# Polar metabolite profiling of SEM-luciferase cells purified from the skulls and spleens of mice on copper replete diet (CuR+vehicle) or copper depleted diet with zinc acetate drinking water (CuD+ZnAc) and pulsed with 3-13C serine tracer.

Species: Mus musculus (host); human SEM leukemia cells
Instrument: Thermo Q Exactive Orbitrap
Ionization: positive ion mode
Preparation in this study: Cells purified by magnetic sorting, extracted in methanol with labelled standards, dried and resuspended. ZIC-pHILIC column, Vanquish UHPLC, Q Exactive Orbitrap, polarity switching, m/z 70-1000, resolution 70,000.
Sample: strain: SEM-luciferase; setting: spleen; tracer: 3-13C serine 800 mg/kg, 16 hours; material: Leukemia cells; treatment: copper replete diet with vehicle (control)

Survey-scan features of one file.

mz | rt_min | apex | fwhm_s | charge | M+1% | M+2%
672.876 | 1.94 | 1.3e6 | 17 | - | - | -
524.337 | 1.96 | 7.1e6 | 22 | 1 | 33 | 8
696.404 | 1.96 | 6.5e6 | 20 | - | - | -
740.431 | 1.96 | 2.9e6 | 21 | 1 | 45 | -
443.246 | 1.96 | 1.9e6 | 15 | 2 | 37 | -
426.334 | 1.96 | 1.3e6 | 22 | - | - | -
124.086 | 1.98 | 1.9e7 | 7 | - | - | -
736.399 | 1.98 | 4.2e6 | 20 | 1 | 38 | 24
377.214 | 1.98 | 2.6e6 | 18 | 1 | 12 | -
780.427 | 1.98 | 1.8e6 | 18 | - | - | -
652.377 | 2.00 | 1.2e7 | 20 | - | - | -
379.229 | 2.00 | 3.8e6 | 22 | - | - | -
650.361 | 2.00 | 2.4e6 | 21 | 2 | 72 | -
427.364 | 2.00 | 1.6e6 | 22 | - | - | -
358.184 | 2.02 | 1.1e7 | 22 | 1 | 23 | 4
648.346 | 2.02 | 1.0e7 | 18 | 1 | 35 | -
496.310 | 2.02 | 5.5e6 | 21 | 1 | 29 | -
609.354 | 2.02 | 5.0e6 | 18 | 1 | 29 | -
357.219 | 2.02 | 3.6e6 | 20 | 2 | 31 | -
606.335 | 2.02 | 2.8e6 | 21 | 2 | 59 | -
584.322 | 2.02 | 2.6e6 | 20 | 2 | 53 | -
421.237 | 2.02 | 2.3e6 | 21 | 2 | 39 | -
264.071 | 2.02 | 2.2e6 | 14 | 1 | 14 | 39
697.407 | 2.02 | 2.1e6 | 17 | 1 | 27 | -
562.310 | 2.02 | 2.1e6 | 22 | 2 | 62 | -
149.059 | 2.02 | 1.9e6 | 29 | - | - | -
355.203 | 2.02 | 1.6e6 | 17 | 2 | 39 | -
335.208 | 2.02 | 1.4e6 | 15 | - | - | -
566.331 | 2.02 | 1.3e6 | 18 | - | - | -
445.262 | 2.02 | 1.3e6 | 17 | - | - | -
386.212 | 2.02 | 1.3e6 | 18 | - | - | -
692.373 | 2.03 | 7.0e6 | 18 | 1 | 35 | 29
628.348 | 2.03 | 2.5e6 | 17 | - | - | -
518.285 | 2.03 | 1.7e6 | 18 | 2 | 62 | -
632.351 | 2.03 | 1.4e6 | 17 | - | - | -
244.185 | 2.05 | 7.1e6 | 18 | 1 | 15 | -
653.380 | 2.05 | 3.6e6 | 21 | - | - | -
459.041 | 2.05 | 2.8e6 | 11 | 1 | 29 | -
672.374 | 2.05 | 1.9e6 | 22 | 1 | 36 | -
784.459 | 2.05 | 1.4e6 | 18 | - | - | -
522.304 | 2.05 | 1.3e6 | 15 | - | - | -
226.177 | 2.07 | 1.1e7 | 18 | 1 | 13 | -
74.096 | 2.07 | 9.6e6 | 10 | - | - | -
400.320 | 2.07 | 4.4e6 | 24 | 1 | 27 | -
289.239 | 2.07 | 3.2e6 | 18 | 1 | 17 | -
496.274 | 2.07 | 1.3e6 | 18 | - | - | -
608.350 | 2.09 | 1.7e7 | 18 | - | - | -
372.292 | 2.09 | 4.7e6 | 17 | 1 | 23 | -
648.224 | 2.09 | 3.9e6 | 14 | 1 | 40 | -
540.296 | 2.09 | 1.8e6 | 20 | 2 | 70 | -
302.232 | 2.09 | 1.6e6 | 18 | - | - | -
520.299 | 2.11 | 2.9e7 | 15 | 1 | 24 | -
476.277 | 2.11 | 2.7e7 | 15 | 1 | 22 | 4
564.325 | 2.11 | 2.3e7 | 17 | 1 | 26 | -
560.294 | 2.11 | 1.4e7 | 17 | 1 | 25 | -
604.319 | 2.11 | 1.4e7 | 17 | 1 | 26 | -
516.268 | 2.11 | 1.2e7 | 15 | - | - | -
544.299 | 2.11 | 2.4e6 | 15 | 1 | 29 | -
212.163 | 2.11 | 2.0e6 | 14 | - | - | -
588.324 | 2.11 | 1.8e6 | 16 | 1 | 34 | -
548.329 | 2.11 | 1.4e6 | 14 | - | - | -
124.086 | 2.13 | 1.1e7 | 5 | - | - | -
98.071 | 2.13 | 2.1e6 | 11 | - | - | -
85.076 | 2.13 | 1.5e6 | 17 | - | - | -
517.271 | 2.17 | 2.9e6 | 15 | - | - | -
344.263 | 2.17 | 2.2e6 | 14 | - | - | -
251.179 | 2.17 | 2.2e6 | 20 | - | - | -
504.307 | 2.17 | 1.3e6 | 14 | 1 | 28 | -
432.255 | 2.19 | 2.6e7 | 14 | 1 | 19 | 4
388.234 | 2.19 | 2.4e7 | 11 | 1 | 19 | 3
472.246 | 2.19 | 7.5e6 | 14 | 1 | 27 | -
428.224 | 2.19 | 4.6e6 | 10 | 1 | 19 | -
238.095 | 2.19 | 2.8e6 | 21 | 1 | 17 | 34
500.276 | 2.19 | 2.1e6 | 13 | 1 | 28 | -
371.208 | 2.19 | 1.9e6 | 10 | - | - | -
343.279 | 2.19 | 1.9e6 | 14 | 1 | 21 | -
456.254 | 2.19 | 1.8e6 | 11 | 1 | 21 | -
372.240 | 2.19 | 1.3e6 | 9 | - | - | -
416.263 | 2.19 | 1.3e6 | 10 | - | - | -
344.211 | 2.21 | 1.7e7 | 10 | 1 | 16 | 2
327.187 | 2.21 | 3.7e6 | 9 | 1 | 13 | -
180.101 | 2.21 | 1.5e6 | 15 | - | - | -
222.028 | 2.21 | 1.5e6 | 10 | - | - | -
384.203 | 2.23 | 1.5e6 | 13 | - | - | -
328.219 | 2.23 | 1.4e6 | 10 | - | - | -
73.076 | 2.23 | 1.3e6 | 9 | - | - | -
300.190 | 2.24 | 7.2e6 | 10 | 1 | 12 | 25
283.165 | 2.24 | 4.7e6 | 13 | 1 | 9 | -
112.086 | 2.24 | 1.8e6 | 5 | - | - | -
470.039 | 2.24 | 1.4e6 | 13 | - | - | -
288.207 | 2.26 | 3.6e6 | 15 | 1 | 17 | -
224.080 | 2.26 | 2.0e6 | 20 | - | - | -
256.169 | 2.30 | 1.6e6 | 15 | - | - | -
284.197 | 2.30 | 1.5e6 | 15 | - | - | -
239.144 | 2.32 | 6.7e6 | 16 | 1 | 14 | -
192.159 | 2.36 | 1.0e7 | 14 | 1 | 8 | -
195.122 | 2.40 | 1.1e7 | 15 | 1 | 8 | -
240.176 | 2.42 | 1.9e6 | 16 | - | - | -
85.076 | 2.42 | 1.8e6 | 3 | - | - | -
114.091 | 2.44 | 2.9e6 | 16 | - | - | -
74.096 | 2.49 | 7.9e6 | 30 | - | - | -
112.086 | 2.49 | 1.7e6 | 5 | - | - | -
260.178 | 2.51 | 7.5e6 | 17 | 1 | 15 | -
416.998 | 2.51 | 2.0e6 | 17 | - | - | -
268.952 | 2.53 | 3.6e6 | 32 | 1 | 10 | -
237.101 | 2.53 | 3.0e6 | 17 | 1 | 13 | -
151.096 | 2.57 | 4.4e6 | 11 | 1 | 7 | -
130.086 | 2.59 | 2.2e6 | 11 | - | - | -
138.091 | 2.61 | 1.6e6 | 11 | - | - | -
440.918 | 2.63 | 1.5e6 | 29 | 1 | 17 | -
124.086 | 2.70 | 1.2e7 | 8 | - | - | -
221.107 | 2.70 | 7.3e6 | 23 | - | - | -
246.164 | 2.70 | 2.3e6 | 16 | 1 | 12 | -
85.076 | 2.70 | 1.5e6 | 7 | - | - | -
472.886 | 2.78 | 2.4e6 | 14 | 1 | 12 | -
112.086 | 2.80 | 6.2e6 | 5 | - | - | -
204.121 | 2.80 | 2.7e6 | 23 | 1 | 11 | -
122.071 | 2.80 | 1.8e6 | 5 | - | - | -
140.081 | 2.80 | 1.6e6 | 7 | - | - | -
170.092 | 2.80 | 1.3e6 | 13 | - | - | -
123.055 | 2.82 | 1.3e7 | 9 | 1 | 6 | -
478.924 | 2.82 | 1.4e6 | 36 | - | - | -
473.980 | 2.84 | 4.3e6 | 31 | - | - | -
873.893 | 2.90 | 5.1e6 | 15 | 1 | 37 | 31
878.849 | 2.90 | 4.2e6 | 13 | 1 | 36 | 28
479.916 | 2.90 | 1.8e6 | 29 | - | - | -
73.076 | 2.90 | 1.7e6 | 11 | - | - | -
868.859 | 2.90 | 1.5e6 | 11 | 1 | 33 | 28
466.878 | 2.91 | 9.6e6 | 19 | 1 | 18 | 20
450.907 | 2.93 | 2.9e7 | 18 | 1 | 15 | 13
477.921 | 2.93 | 9.5e6 | 30 | - | - | -
124.086 | 2.93 | 7.5e6 | 5 | - | - | -
112.086 | 2.93 | 4.9e6 | 5 | - | - | -
482.876 | 2.93 | 2.6e6 | 21 | - | - | -
140.081 | 2.93 | 1.7e6 | 8 | - | - | -
122.071 | 2.93 | 1.7e6 | 6 | - | - | -
136.086 | 2.93 | 1.5e6 | 14 | - | - | -
232.150 | 2.95 | 4.4e7 | 14 | 1 | 12 | 1
846.876 | 2.95 | 3.4e6 | 16 | 1 | 39 | 29
836.886 | 2.95 | 1.4e6 | 13 | 1 | 39 | 26
445.952 | 2.99 | 1.8e8 | 38 | 1 | 17 | 13
98.071 | 2.99 | 1.4e6 | 9 | - | - | -
225.066 | 3.05 | 2.3e6 | 10 | - | - | -
337.017 | 3.05 | 1.3e6 | 6 | - | - | -
73.076 | 3.07 | 4.9e6 | 5 | - | - | -
74.096 | 3.07 | 4.0e6 | 19 | - | - | -
185.091 | 3.07 | 3.1e6 | 17 | 1 | 10 | -
97.076 | 3.07 | 2.0e6 | 15 | - | - | -
101.070 | 3.07 | 1.9e6 | 9 | - | - | -
124.086 | 3.09 | 6.5e6 | 9 | - | - | -
814.902 | 3.11 | 1.2e7 | 64 | 1 | 35 | 24
841.920 | 3.12 | 2.4e6 | 29 | 1 | 31 | -
647.424 | 3.14 | 2.0e7 | 85 | 1 | 48 | 12
410.918 | 3.14 | 2.9e6 | 39 | - | - | -
434.910 | 3.20 | 2.1e6 | 57 | - | - | -
418.938 | 3.22 | 9.8e6 | 67 | - | - | -
124.086 | 3.30 | 4.0e6 | 8 | - | - | -
255.037 | 3.37 | 2.7e6 | 6 | 1 | 10 | -
130.158 | 3.39 | 7.4e6 | 24 | - | - | -
74.096 | 3.39 | 3.6e6 | 9 | - | - | -
73.076 | 3.39 | 2.1e6 | 9 | - | - | -
218.135 | 3.47 | 6.3e6 | 21 | - | - | -
180.086 | 3.49 | 3.2e6 | 29 | - | - | -
129.104 | 3.51 | 1.9e6 | 5 | - | - | -
120.080 | 3.53 | 1.7e7 | 6 | - | - | -
241.150 | 3.53 | 1.4e6 | 24 | - | - | -
220.115 | 3.55 | 3.4e7 | 54 | 1 | 10 | -
136.061 | 3.55 | 2.0e6 | 7 | - | - | -
124.086 | 3.56 | 3.7e6 | 5 | - | - | -
130.158 | 3.62 | 7.8e6 | 7 | - | - | -
136.061 | 3.64 | 3.5e6 | 15 | - | - | -
74.096 | 3.64 | 3.3e6 | 13 | - | - | -
255.037 | 3.66 | 2.3e6 | 6 | - | - | -
130.158 | 3.74 | 7.9e6 | 7 | - | - | -
103.054 | 3.74 | 1.4e6 | 28 | - | - | -
129.104 | 3.77 | 7.7e6 | 13 | - | - | -
166.086 | 3.79 | 8.3e7 | 28 | 1 | 10 | -
120.080 | 3.79 | 5.4e7 | 28 | 1 | 9 | -
176.113 | 3.79 | 2.0e7 | 29 | - | - | -
114.066 | 3.79 | 6.2e6 | 15 | 1 | 6 | -
172.106 | 3.79 | 2.1e6 | 29 | - | - | -
175.109 | 3.79 | 1.9e6 | 26 | - | - | -
339.329 | 3.79 | 1.8e6 | 80 | - | - | -
118.065 | 3.79 | 1.5e6 | 31 | 1 | 10 | -
117.085 | 3.81 | 6.3e6 | 15 | 1 | 4 | -
289.046 | 3.87 | 1.8e7 | 24 | 1 | 14 | -
130.159 | 3.89 | 8.3e6 | 11 | - | - | -
255.037 | 3.91 | 2.0e6 | 6 | - | - | -
132.101 | 3.93 | 2.0e6 | 6 | - | - | -
130.158 | 4.02 | 9.4e6 | 9 | - | - | -
124.086 | 4.06 | 1.6e6 | 5 | - | - | -
86.096 | 4.10 | 5.0e6 | 6 | - | - | -
137.045 | 4.20 | 5.8e6 | 10 | 1 | 10 | 2
338.327 | 4.23 | 7.2e6 | 83 | - | - | -
74.096 | 4.23 | 2.6e6 | 8 | - | - | -
811.945 | 4.25 | 7.0e6 | 64 | - | - | -
416.982 | 4.25 | 2.1e6 | 64 | - | - | -
86.096 | 4.31 | 1.2e7 | 14 | - | - | -
812.947 | 4.35 | 2.1e6 | 65 | - | - | -
413.983 | 4.37 | 1.6e8 | 64 | 1 | 16 | 8
204.121 | 4.37 | 1.5e8 | 29 | 1 | 10 | -
809.947 | 4.37 | 3.0e7 | 64 | 1 | 35 | -
86.096 | 4.39 | 1.3e7 | 9 | - | - | -
378.950 | 4.39 | 2.1e6 | 70 | 1 | 17 | -
144.982 | 4.44 | 2.4e6 | 56 | - | - | -
130.159 | 4.46 | 1.2e7 | 24 | - | - | -
255.037 | 4.48 | 2.7e6 | 7 | - | - | -
201.052 | 4.50 | 1.4e6 | 10 | - | - | -
92.110 | 4.52 | 2.8e6 | 24 | - | - | -
162.075 | 4.54 | 1.4e6 | 18 | - | - | -
118.081 | 4.56 | 2.2e6 | 7 | - | - | -
337.017 | 4.56 | 1.6e6 | 21 | 1 | 17 | 10
130.159 | 4.58 | 1.1e7 | 6 | - | - | -
137.045 | 4.58 | 3.8e6 | 15 | - | - | -
248.143 | 4.58 | 3.0e6 | 23 | - | - | -
124.086 | 4.60 | 3.6e6 | 5 | - | - | -
450.908 | 4.60 | 1.9e6 | 18 | 1 | 16 | 15
119.083 | 4.60 | 1.4e6 | 5 | - | - | -
419.942 | 4.62 | 1.4e6 | 48 | - | - | -
132.101 | 4.65 | 5.3e7 | 40 | 1 | 7 | -
139.119 | 4.65 | 1.9e7 | 37 | - | - | -
86.096 | 4.65 | 1.5e7 | 17 | 1 | 6 | -
118.081 | 4.65 | 4.0e6 | 9 | - | - | -
92.110 | 4.65 | 3.6e6 | 15 | - | - | -
102.127 | 4.65 | 2.6e6 | 46 | - | - | -
97.076 | 4.65 | 1.5e6 | 8 | - | - | -
101.071 | 4.65 | 1.5e6 | 5 | - | - | -
118.086 | 4.71 | 5.8e8 | 23 | 1 | 0 | -
263.068 | 4.71 | 3.4e6 | 25 | - | - | -
235.161 | 4.71 | 1.7e6 | 14 | - | - | -
245.060 | 4.71 | 1.4e6 | 28 | - | - | -
119.089 | 4.73 | 3.6e7 | 23 | 1 | 3 | 1
176.139 | 4.77 | 4.7e6 | 19 | 1 | 10 | -
118.091 | 4.77 | 3.4e6 | 7 | - | - | -
138.048 | 4.88 | 3.4e6 | 8 | - | - | -
188.070 | 4.92 | 3.8e7 | 23 | 1 | 12 | 1
205.095 | 4.92 | 2.8e7 | 23 | 1 | 11 | -
133.031 | 4.92 | 5.5e6 | 23 | 1 | 7 | 7
146.059 | 4.92 | 1.8e6 | 23 | - | - | -
199.107 | 4.92 | 1.6e6 | 22 | - | - | -
88.075 | 4.94 | 1.7e6 | 18 | - | - | -
216.131 | 4.94 | 1.3e6 | 24 | - | - | -
150.058 | 4.98 | 2.7e7 | 24 | 1 | 6 | -
104.052 | 5.00 | 1.3e6 | 22 | - | - | -
156.072 | 5.02 | 1.4e7 | 24 | - | - | -
130.159 | 5.36 | 2.6e7 | 23 | 1 | 8 | -
120.065 | 5.40 | 3.6e6 | 43 | - | - | -
102.055 | 5.40 | 3.6e6 | 35 | 1 | 4 | -
148.096 | 5.48 | 2.3e6 | 22 | 1 | 7 | -
192.050 | 5.50 | 1.8e6 | 17 | 1 | 8 | -
130.086 | 5.57 | 5.6e6 | 18 | 1 | 7 | -
74.096 | 5.61 | 3.2e6 | 46 | - | - | -
349.071 | 5.69 | 1.6e6 | 5 | - | - | -
233.072 | 5.69 | 1.4e6 | 25 | - | - | -
118.086 | 5.79 | 4.5e7 | 66 | - | - | -
178.122 | 5.81 | 2.1e6 | 55 | - | - | -
72.081 | 5.82 | 4.0e6 | 24 | - | - | -
124.100 | 5.82 | 3.2e6 | 22 | - | - | -
102.127 | 5.92 | 1.1e7 | 14 | 1 | 7 | -
241.150 | 5.92 | 2.8e6 | 21 | 1 | 13 | -
836.886 | 5.92 | 1.9e6 | 29 | 1 | 34 | 22
165.050 | 5.96 | 2.1e6 | 28 | 1 | 5 | 13
122.084 | 5.98 | 1.0e7 | 12 | - | - | -
158.153 | 5.98 | 7.3e6 | 20 | 1 | 10 | -
116.070 | 6.04 | 1.5e8 | 29 | 1 | 6 | -
122.084 | 6.04 | 1.1e7 | 17 | - | - | -
70.065 | 6.04 | 3.0e6 | 28 | 1 | 7 | -
176.139 | 6.09 | 1.3e6 | 53 | - | - | -
230.182 | 6.11 | 2.9e6 | 18 | 1 | 15 | -
136.075 | 6.13 | 3.9e6 | 5 | - | - | -
74.096 | 6.17 | 3.7e6 | 18 | - | - | -
90.091 | 6.17 | 1.3e6 | 7 | - | - | -
537.971 | 6.19 | 3.0e6 | 14 | 1 | 23 | 16
145.099 | 6.19 | 2.1e6 | 5 | - | - | -
478.146 | 6.19 | 1.6e6 | 12 | 2 | 51 | -
442.074 | 6.19 | 1.4e6 | 14 | 1 | 15 | -
378.120 | 6.21 | 1.0e7 | 15 | 1 | 15 | -
170.092 | 6.23 | 3.5e7 | 15 | 1 | 8 | 1
245.060 | 6.25 | 2.5e7 | 20 | 1 | 12 | 2
321.115 | 6.25 | 2.7e6 | 22 | - | - | -
119.049 | 6.27 | 4.1e6 | 14 | 1 | 10 | -
188.100 | 6.27 | 1.6e6 | 16 | - | - | -
263.068 | 6.29 | 8.0e7 | 20 | 1 | 11 | 2
182.080 | 6.29 | 7.9e7 | 15 | 1 | 10 | 1
192.108 | 6.29 | 1.9e7 | 15 | - | - | -
165.054 | 6.29 | 1.9e7 | 15 | 1 | 10 | -
136.075 | 6.29 | 1.8e7 | 15 | 1 | 10 | -
123.044 | 6.29 | 7.2e6 | 14 | 1 | 7 | -
147.043 | 6.29 | 4.1e6 | 15 | 1 | 12 | -
174.084 | 6.29 | 4.0e6 | 15 | - | - | -
115.039 | 6.29 | 3.8e6 | 21 | 1 | 7 | -
90.091 | 6.29 | 1.8e6 | 10 | - | - | -
227.052 | 6.29 | 1.3e6 | 21 | - | - | -
285.048 | 6.30 | 1.2e7 | 20 | 1 | 12 | 2
145.099 | 6.30 | 4.4e6 | 13 | - | - | -
444.124 | 6.30 | 3.7e6 | 14 | 1 | 21 | 4
308.122 | 6.32 | 1.7e6 | 21 | - | - | -
191.104 | 6.32 | 1.3e6 | 14 | - | - | -
88.112 | 6.34 | 6.1e6 | 17 | - | - | -
112.087 | 6.34 | 1.9e6 | 7 | - | - | -
380.129 | 6.34 | 1.5e6 | 14 | 1 | 18 | -
111.091 | 6.36 | 2.0e6 | 137 | - | - | -
88.112 | 6.42 | 6.9e6 | 5 | - | - | -
74.096 | 6.42 | 4.3e6 | 7 | - | - | -
161.091 | 6.42 | 1.8e6 | 14 | - | - | -
721.474 | 6.46 | 1.8e6 | 120 | - | - | -
160.133 | 6.46 | 1.7e6 | 22 | - | - | -
457.278 | 6.46 | 1.3e6 | 120 | 1 | 30 | -
162.112 | 6.48 | 1.2e8 | 21 | 1 | 7 | 1
124.086 | 6.48 | 4.3e6 | 5 | - | - | -
146.117 | 6.50 | 2.9e7 | 21 | 1 | 8 | -
444.354 | 6.57 | 2.6e6 | 83 | - | - | -
88.112 | 6.59 | 7.5e6 | 28 | - | - | -
385.110 | 6.61 | 3.6e6 | 18 | 1 | 20 | 5
175.107 | 6.69 | 3.2e6 | 17 | 1 | 7 | -
73.076 | 6.75 | 4.5e6 | 5 | - | - | -
101.071 | 6.75 | 2.8e6 | 5 | - | - | -
112.087 | 6.75 | 2.1e6 | 3 | - | - | -
97.076 | 6.75 | 2.0e6 | 7 | - | - | -
98.071 | 6.75 | 1.5e6 | 9 | - | - | -
166.053 | 6.80 | 2.5e6 | 17 | 1 | 7 | -
292.000 | 6.82 | 5.3e6 | 35 | - | - | -
810.102 | 6.82 | 2.7e6 | 20 | 1 | 32 | 12
104.070 | 6.86 | 1.3e7 | 18 | 1 | 4 | -
247.052 | 6.90 | 3.3e7 | 30 | - | - | -
318.992 | 6.90 | 1.9e7 | 21 | 1 | 12 | 9
269.032 | 6.94 | 9.3e6 | 29 | 1 | 8 | -
322.999 | 6.94 | 6.1e6 | 20 | 1 | 8 | 10
122.081 | 6.96 | 3.0e6 | 18 | - | - | -
248.055 | 6.96 | 2.7e6 | 30 | 1 | 23 | -
173.020 | 6.96 | 1.9e6 | 29 | - | - | -
113.107 | 7.05 | 2.4e6 | 121 | - | - | -
112.086 | 7.05 | 1.5e6 | 8 | - | - | -
333.022 | 7.21 | 1.3e6 | 33 | - | - | -
73.076 | 7.23 | 1.5e6 | 3 | - | - | -
148.096 | 7.30 | 2.4e6 | 20 | 1 | 7 | -
130.159 | 7.32 | 7.2e6 | 68 | - | - | -
205.066 | 7.32 | 1.6e6 | 9 | - | - | -
252.138 | 7.32 | 1.5e6 | 16 | 1 | 14 | -
74.096 | 7.34 | 5.0e6 | 48 | - | - | -
191.102 | 7.34 | 3.3e6 | 15 | - | - | -
232.038 | 7.34 | 2.6e6 | 11 | - | - | -
204.042 | 7.34 | 1.8e6 | 16 | - | - | -
214.030 | 7.34 | 1.5e6 | 9 | - | - | -
212.093 | 7.42 | 2.0e7 | 25 | 1 | 8 | 5
338.327 | 7.42 | 9.9e6 | 14 | 1 | 22 | 3
174.039 | 7.42 | 7.2e6 | 14 | 1 | 6 | -
192.049 | 7.42 | 5.0e6 | 16 | 1 | 6 | -
177.043 | 7.42 | 2.6e6 | 29 | - | - | -
323.050 | 7.44 | 1.4e6 | 13 | 1 | 20 | -
90.055 | 7.48 | 3.0e6 | 8 | - | - | -
236.085 | 7.48 | 1.4e6 | 14 | - | - | -
235.088 | 7.49 | 2.4e8 | 14 | 1 | 8 | 1
116.070 | 7.49 | 9.1e6 | 8 | - | - | -
338.036 | 7.49 | 7.9e6 | 27 | - | - | -
74.096 | 7.49 | 6.6e6 | 8 | - | - | -
104.106 | 7.49 | 5.7e6 | 6 | - | - | -
217.079 | 7.49 | 2.7e6 | 14 | - | - | -
160.060 | 7.49 | 2.4e6 | 14 | - | - | -
287.034 | 7.49 | 1.8e6 | 22 | - | - | -
189.086 | 7.49 | 1.7e6 | 16 | - | - | -
257.056 | 7.51 | 1.3e7 | 13 | 1 | 14 | 13
298.077 | 7.51 | 6.2e6 | 13 | 1 | 18 | 15
316.085 | 7.51 | 1.9e6 | 11 | - | - | -
274.084 | 7.51 | 1.7e6 | 10 | - | - | -
283.040 | 7.53 | 1.6e6 | 26 | - | - | -
403.061 | 7.53 | 1.6e6 | 10 | - | - | -
132.065 | 7.55 | 2.3e7 | 9 | - | - | -
336.039 | 7.55 | 4.1e6 | 27 | - | - | -
74.096 | 7.57 | 7.6e6 | 8 | - | - | -
133.073 | 7.57 | 3.4e6 | 8 | - | - | -
73.076 | 7.57 | 1.5e6 | 10 | - | - | -
310.102 | 7.57 | 1.3e6 | 14 | - | - | -
124.999 | 7.59 | 5.8e6 | 8 | - | - | -
448.025 | 7.59 | 3.7e6 | 23 | - | - | -
132.081 | 7.59 | 2.6e6 | 18 | - | - | -
269.086 | 7.59 | 1.5e6 | 13 | - | - | -
717.027 | 7.61 | 9.3e6 | 25 | 1 | 9 | -
412.095 | 7.61 | 6.7e6 | 11 | 1 | 23 | -
340.031 | 7.61 | 6.3e6 | 26 | - | - | -
444.031 | 7.61 | 5.0e6 | 25 | - | - | -
285.037 | 7.61 | 2.6e6 | 26 | - | - | -
707.042 | 7.61 | 2.6e6 | 25 | - | - | -
411.098 | 7.61 | 1.9e6 | 9 | - | - | -
132.072 | 7.61 | 1.8e6 | 16 | - | - | -
711.036 | 7.63 | 1.6e7 | 25 | 1 | 12 | -
446.028 | 7.63 | 5.2e6 | 24 | - | - | -
179.040 | 7.63 | 2.8e6 | 26 | - | - | -
450.021 | 7.63 | 1.7e6 | 24 | - | - | -
410.051 | 7.63 | 1.7e6 | 25 | - | - | -
552.025 | 7.63 | 1.5e6 | 17 | - | - | -
503.020 | 7.63 | 1.4e6 | 25 | - | - | -
120.065 | 7.65 | 4.8e7 | 9 | 1 | 5 | -
133.080 | 7.65 | 1.9e7 | 17 | 1 | 4 | -
90.055 | 7.65 | 1.6e7 | 6 | - | - | -
499.027 | 7.65 | 3.9e6 | 24 | - | - | -
114.066 | 7.65 | 2.8e6 | 22 | - | - | -
342.028 | 7.65 | 2.7e6 | 27 | - | - | -
132.076 | 7.67 | 3.4e8 | 18 | 1 | 0 | 1
713.033 | 7.67 | 2.1e7 | 25 | 1 | 9 | 75
